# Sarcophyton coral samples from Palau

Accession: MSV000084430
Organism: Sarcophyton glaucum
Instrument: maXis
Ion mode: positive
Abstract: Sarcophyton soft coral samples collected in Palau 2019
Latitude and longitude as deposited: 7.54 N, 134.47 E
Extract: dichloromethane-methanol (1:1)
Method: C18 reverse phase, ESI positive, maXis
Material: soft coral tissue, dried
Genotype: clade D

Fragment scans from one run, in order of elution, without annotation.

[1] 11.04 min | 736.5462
74.061 = 100
151.124 = 6
369.340 = 8
480.305 = 12
495.264 = 6
551.337 = 6
552.328 = 6
607.396 = 7
667.538 = 6
669.541 = 89
670.545 = 33
671.559 = 9
672.555 = 16
673.550 = 12
733.471 = 6
733.566 = 15
734.577 = 11
736.555 = 60

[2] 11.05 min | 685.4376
685.437 = 100

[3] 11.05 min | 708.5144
383.135 = 2
439.198 = 19
440.201 = 6
495.263 = 98
496.266 = 30
497.267 = 4
551.327 = 100
552.332 = 36
553.335 = 8
607.391 = 90
608.394 = 45
609.396 = 8
639.501 = 2
663.454 = 66
664.457 = 32
665.460 = 7
705.503 = 2
708.504 = 2

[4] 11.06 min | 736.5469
74.060 = 28
147.090 = 15
369.342 = 12
397.230 = 7
428.363 = 8
480.306 = 9
481.301 = 9
665.531 = 7
666.522 = 7
667.520 = 8
669.545 = 100
670.547 = 38
671.558 = 10
672.549 = 10
733.544 = 14
733.583 = 12
734.501 = 8
736.555 = 24

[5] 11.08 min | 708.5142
439.198 = 18
440.199 = 6
495.262 = 89
496.270 = 19
551.327 = 100
552.330 = 46
553.335 = 7
607.391 = 98
608.396 = 40
609.396 = 11
639.498 = 24
640.496 = 8
663.455 = 85
664.460 = 43
665.467 = 6
705.508 = 8
706.015 = 7
708.506 = 5

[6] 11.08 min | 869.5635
90.941 = 1
104.077 = 4
205.126 = 1
362.922 = 1
417.330 = 1
531.237 = 1
533.257 = 1
591.260 = 58
592.264 = 24
593.265 = 7
594.273 = 1
865.710 = 2
866.594 = 1
866.649 = 1
866.699 = 1
867.567 = 1
867.656 = 24
869.561 = 100

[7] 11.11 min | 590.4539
136.988 = 3
147.092 = 2
182.057 = 100
183.063 = 7
303.180 = 3
309.314 = 3
310.298 = 21
311.294 = 2
327.325 = 8
329.232 = 2
337.259 = 7
338.265 = 2
571.502 = 2
587.468 = 9
587.549 = 20
588.484 = 4
588.553 = 9
590.454 = 61

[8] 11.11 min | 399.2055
147.091 = 3
339.176 = 4
341.203 = 4
399.205 = 100

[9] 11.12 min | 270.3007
102.103 = 2
184.182 = 2
186.199 = 29
187.205 = 4
189.093 = 2
226.235 = 20
227.237 = 4
230.123 = 3
254.231 = 5
268.251 = 4
270.302 = 100

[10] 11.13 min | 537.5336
264.255 = 1
281.281 = 18
282.266 = 100
283.268 = 20
284.275 = 2
299.292 = 18
300.298 = 4
310.295 = 1
535.302 = 1
537.533 = 3

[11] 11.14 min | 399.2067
107.056 = 3
187.126 = 3
339.144 = 3
339.187 = 5
341.199 = 4
397.171 = 3
397.284 = 4
399.207 = 100

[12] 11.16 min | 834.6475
834.648 = 100

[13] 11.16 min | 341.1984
99.012 = 6
109.034 = 8
133.036 = 5
209.055 = 6
265.997 = 6
339.182 = 24
341.199 = 100

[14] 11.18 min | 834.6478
834.647 = 100

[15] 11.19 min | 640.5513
84.994 = 18
111.088 = 3
144.075 = 5
171.042 = 3
177.145 = 5
195.156 = 7
267.254 = 3
285.263 = 2
297.193 = 24
298.197 = 5
310.297 = 3
323.136 = 3
327.325 = 2
341.193 = 2
637.505 = 5
637.638 = 3
638.535 = 16
640.552 = 100

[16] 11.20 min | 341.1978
115.938 = 4
149.074 = 5
188.098 = 4
209.060 = 8
339.183 = 13
341.199 = 100

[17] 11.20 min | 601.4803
123.053 = 1
135.090 = 1
179.122 = 2
180.126 = 1
194.056 = 1
195.082 = 1
196.074 = 10
210.092 = 3
223.073 = 1
253.126 = 1
280.250 = 1
293.120 = 1
337.190 = 1
371.154 = 1
377.296 = 1
598.524 = 11
599.504 = 8
601.478 = 100

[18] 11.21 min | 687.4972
161.109 = 1
175.125 = 1
279.107 = 98
280.110 = 14
281.113 = 3
371.212 = 1
626.551 = 3
627.548 = 2
685.437 = 39
685.547 = 2
687.497 = 100

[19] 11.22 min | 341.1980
209.071 = 4
339.180 = 25
341.198 = 100

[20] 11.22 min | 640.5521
84.994 = 14
85.999 = 3
95.054 = 2
107.057 = 2
144.078 = 5
177.141 = 8
195.156 = 6
241.128 = 2
261.096 = 2
267.254 = 2
285.265 = 6
297.194 = 23
298.196 = 5
323.212 = 2
637.516 = 6
637.563 = 2
638.534 = 21
640.550 = 100

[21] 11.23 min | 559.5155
123.014 = 2
163.123 = 2
179.043 = 1
213.146 = 1
302.280 = 1
307.219 = 2
403.286 = 1
557.364 = 1
557.444 = 2
557.492 = 1
559.515 = 100

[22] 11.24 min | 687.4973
279.106 = 100
280.109 = 16
281.111 = 1
517.383 = 1
626.552 = 2
685.436 = 19
685.540 = 1
687.497 = 80

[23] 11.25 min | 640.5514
81.036 = 2
84.995 = 17
121.074 = 2
144.077 = 5
177.140 = 5
195.154 = 5
196.152 = 2
261.097 = 4
267.253 = 3
285.266 = 5
286.270 = 2
295.176 = 3
297.194 = 24
298.193 = 5
356.270 = 3
637.520 = 3
638.533 = 15
640.552 = 100

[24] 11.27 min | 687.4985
161.109 = 3
224.180 = 3
227.162 = 1
259.236 = 2
278.122 = 1
279.107 = 100
280.111 = 13
281.112 = 2
369.338 = 1
395.361 = 3
562.519 = 2
563.527 = 2
565.439 = 2
684.481 = 2
684.573 = 2
685.440 = 46
685.525 = 3
687.498 = 94

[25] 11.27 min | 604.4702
151.017 = 1
196.074 = 100
197.077 = 9
210.092 = 1
222.091 = 6
601.490 = 5
602.487 = 4
602.567 = 1
604.469 = 83

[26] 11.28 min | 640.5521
84.995 = 13
95.057 = 2
144.075 = 8
151.122 = 4
175.128 = 2
177.143 = 4
195.153 = 3
261.096 = 3
267.251 = 2
285.263 = 3
295.176 = 5
297.192 = 28
298.196 = 4
303.271 = 2
637.530 = 3
638.531 = 18
638.628 = 2
640.550 = 100

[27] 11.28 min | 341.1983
183.042 = 4
209.067 = 5
227.917 = 5
339.181 = 17
341.197 = 100

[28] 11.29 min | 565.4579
93.038 = 1
107.056 = 1
121.073 = 2
133.075 = 1
149.107 = 1
159.093 = 1
173.108 = 1
252.253 = 3
264.255 = 20
265.257 = 3
282.266 = 3
283.267 = 1
309.206 = 5
310.213 = 1
310.296 = 1
563.372 = 1
563.443 = 3
565.458 = 100

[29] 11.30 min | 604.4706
196.074 = 100
197.078 = 12
222.094 = 4
327.217 = 1
601.499 = 6
601.560 = 3
602.496 = 3
602.602 = 1
604.471 = 63

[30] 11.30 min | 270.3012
83.050 = 2
85.067 = 2
93.038 = 2
114.099 = 2
142.133 = 2
147.092 = 2
158.163 = 2
184.186 = 3
185.113 = 2
186.200 = 30
187.206 = 4
226.235 = 9
268.247 = 2
270.301 = 100

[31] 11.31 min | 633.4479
137.030 = 2
149.107 = 3
161.108 = 2
186.130 = 3
191.076 = 2
251.116 = 2
309.209 = 2
405.222 = 2
427.220 = 2
563.434 = 3
565.456 = 100
566.460 = 41
567.468 = 9
630.506 = 6
631.447 = 2
631.495 = 2
631.552 = 5

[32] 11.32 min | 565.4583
121.073 = 4
133.072 = 3
147.090 = 4
149.105 = 3
205.023 = 3
252.255 = 4
264.253 = 35
265.258 = 9
267.251 = 3
282.266 = 9
284.279 = 3
307.192 = 6
309.205 = 13
548.539 = 3
563.316 = 3
563.372 = 5
563.442 = 22
565.457 = 100

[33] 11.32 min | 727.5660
135.091 = 2
147.092 = 2
255.192 = 2
319.177 = 66
320.180 = 12
321.180 = 2
381.342 = 2
383.360 = 3
428.367 = 4
588.532 = 4
589.536 = 2
591.488 = 2
685.440 = 22
686.443 = 9
724.586 = 6
725.570 = 4
725.613 = 3
727.566 = 100

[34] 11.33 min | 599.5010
109.070 = 3
123.011 = 2
165.102 = 2
179.120 = 4
189.030 = 2
196.071 = 7
205.065 = 3
247.225 = 2
269.214 = 3
279.105 = 3
283.267 = 2
359.280 = 2
596.511 = 4
596.595 = 3
597.412 = 2
597.529 = 8
599.500 = 100

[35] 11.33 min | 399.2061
175.010 = 3
339.185 = 3
399.207 = 100

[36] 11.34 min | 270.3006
147.088 = 2
184.184 = 3
186.200 = 33
187.203 = 5
203.010 = 2
226.236 = 13
227.242 = 3
254.238 = 2
268.261 = 2
270.301 = 100

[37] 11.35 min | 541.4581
109.072 = 1
123.052 = 1
138.039 = 1
165.065 = 1
197.059 = 1
235.113 = 1
253.088 = 1
256.243 = 1
282.266 = 3
283.267 = 3
295.139 = 1
300.317 = 1
301.335 = 1
309.125 = 1
321.231 = 2
538.613 = 2
539.316 = 1
541.458 = 100

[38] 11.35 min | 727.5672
97.069 = 3
123.089 = 3
159.092 = 4
196.074 = 3
215.163 = 2
319.176 = 79
320.179 = 15
349.263 = 3
381.334 = 2
383.363 = 4
428.361 = 3
603.451 = 3
685.441 = 30
686.438 = 12
687.439 = 2
724.587 = 7
725.586 = 4
727.567 = 100

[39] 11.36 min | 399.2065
135.088 = 3
337.166 = 3
339.186 = 6
355.184 = 4
397.191 = 4
399.208 = 100

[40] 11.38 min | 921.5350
565.209 = 3
583.211 = 5
591.261 = 3
593.197 = 7
594.200 = 3
625.222 = 100
626.225 = 42
627.221 = 34
628.221 = 14
642.219 = 11
643.230 = 36
644.233 = 17
645.233 = 16
646.236 = 4
903.526 = 11
904.528 = 9
905.526 = 6
921.538 = 9

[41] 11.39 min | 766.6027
101.038 = 6
358.300 = 22
359.304 = 3
360.314 = 4
387.244 = 3
407.276 = 2
408.283 = 7
482.323 = 32
483.327 = 12
484.327 = 2
642.578 = 25
643.584 = 15
644.595 = 4
692.563 = 2
763.591 = 3
764.596 = 2
764.660 = 3
766.604 = 100

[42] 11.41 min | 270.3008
95.051 = 2
98.036 = 3
102.094 = 3
184.183 = 4
186.200 = 31
187.202 = 3
226.235 = 19
227.237 = 3
230.123 = 2
254.240 = 3
268.250 = 4
270.301 = 100

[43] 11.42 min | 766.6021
101.040 = 6
214.158 = 3
254.194 = 2
358.303 = 21
359.301 = 8
387.247 = 5
408.284 = 4
482.325 = 26
483.327 = 6
642.583 = 24
643.586 = 15
692.568 = 3
709.555 = 2
710.512 = 3
763.579 = 3
763.633 = 3
764.617 = 4
766.604 = 100

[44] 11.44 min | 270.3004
83.051 = 2
85.067 = 6
102.094 = 2
128.117 = 3
184.184 = 3
186.201 = 37
187.202 = 5
226.235 = 16
227.238 = 3
230.119 = 3
268.247 = 6
270.300 = 100

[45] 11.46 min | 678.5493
331.253 = 15
332.256 = 4
349.264 = 1
358.297 = 16
359.303 = 7
360.314 = 2
405.301 = 2
422.301 = 54
423.304 = 13
424.302 = 3
614.547 = 23
615.550 = 11
616.551 = 3
675.522 = 2
675.589 = 5
676.547 = 2
676.602 = 4
678.548 = 100

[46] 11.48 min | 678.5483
136.047 = 2
150.065 = 2
206.130 = 1
220.150 = 1
331.253 = 5
332.257 = 1
358.299 = 22
359.301 = 6
360.315 = 3
422.300 = 63
423.303 = 14
424.301 = 4
614.548 = 24
615.549 = 9
616.554 = 2
675.596 = 1
676.594 = 2
678.549 = 100

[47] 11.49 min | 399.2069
193.063 = 2
272.275 = 2
339.183 = 3
340.188 = 3
355.176 = 3
397.202 = 3
399.207 = 100

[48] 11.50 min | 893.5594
538.229 = 2
539.240 = 100
540.244 = 38
541.249 = 9
542.257 = 1
570.258 = 1
575.434 = 1
583.230 = 3
584.242 = 1
614.250 = 2
615.258 = 21
616.256 = 7
617.262 = 1
893.562 = 32

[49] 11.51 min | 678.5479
136.047 = 2
150.064 = 1
206.130 = 1
220.150 = 1
331.253 = 4
332.257 = 1
358.298 = 22
359.302 = 6
360.315 = 2
376.313 = 1
422.300 = 60
423.304 = 16
424.301 = 5
614.548 = 24
615.551 = 10
616.556 = 3
675.592 = 2
678.547 = 100

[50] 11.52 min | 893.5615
207.977 = 1
539.174 = 1
539.240 = 100
540.242 = 34
541.243 = 8
542.254 = 1
555.239 = 1
575.444 = 1
583.231 = 4
584.229 = 1
614.248 = 3
615.258 = 24
616.261 = 9
617.260 = 1
889.689 = 1
891.701 = 2
893.559 = 34

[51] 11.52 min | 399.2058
123.012 = 3
339.188 = 8
341.196 = 3
397.195 = 4
397.289 = 3
399.207 = 100

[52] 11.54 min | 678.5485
136.046 = 1
150.064 = 1
178.100 = 1
220.148 = 1
331.255 = 3
358.298 = 22
359.302 = 5
360.313 = 3
376.309 = 1
422.299 = 55
423.303 = 15
424.302 = 4
614.548 = 29
615.554 = 12
616.560 = 2
675.583 = 2
676.581 = 1
678.548 = 100

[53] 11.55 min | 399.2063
119.058 = 3
179.049 = 4
315.181 = 4
331.173 = 3
337.166 = 3
340.192 = 4
379.315 = 5
397.219 = 4
399.206 = 100

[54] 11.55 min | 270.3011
102.096 = 3
132.957 = 2
156.149 = 2
184.182 = 3
186.201 = 42
187.204 = 3
189.089 = 3
213.048 = 2
226.234 = 18
227.239 = 7
231.086 = 2
254.234 = 2
268.255 = 2
270.300 = 100

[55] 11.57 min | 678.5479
136.047 = 1
290.237 = 1
331.259 = 2
358.299 = 17
359.300 = 5
360.312 = 2
422.301 = 55
423.304 = 17
424.299 = 5
614.547 = 27
615.551 = 11
616.552 = 3
663.522 = 1
675.490 = 1
675.545 = 2
675.594 = 3
676.595 = 3
678.548 = 100

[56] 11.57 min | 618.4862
83.052 = 1
210.091 = 100
211.094 = 14
236.108 = 1
359.217 = 2
393.963 = 3
415.963 = 1
457.984 = 1
477.987 = 3
539.999 = 7
558.016 = 2
615.473 = 2
615.529 = 2
615.579 = 7
616.524 = 1
616.585 = 4
618.485 = 83

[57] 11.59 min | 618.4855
210.090 = 100
211.094 = 7
331.943 = 1
351.951 = 1
357.268 = 2
393.962 = 2
413.967 = 2
457.991 = 1
475.992 = 1
477.987 = 3
540.005 = 9
541.003 = 2
558.016 = 4
615.474 = 3
615.581 = 5
616.480 = 1
616.576 = 3
618.485 = 70

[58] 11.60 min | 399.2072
123.015 = 4
163.050 = 3
209.063 = 3
337.161 = 3
339.190 = 4
399.206 = 100

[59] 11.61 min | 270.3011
184.187 = 4
186.201 = 30
187.203 = 4
211.077 = 2
226.236 = 28
227.239 = 3
230.121 = 4
254.231 = 2
268.246 = 3
270.301 = 100

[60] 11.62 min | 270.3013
73.030 = 2
102.097 = 4
184.184 = 5
186.200 = 36
204.044 = 2
226.236 = 22
227.239 = 5
254.230 = 3
268.245 = 5
270.302 = 100
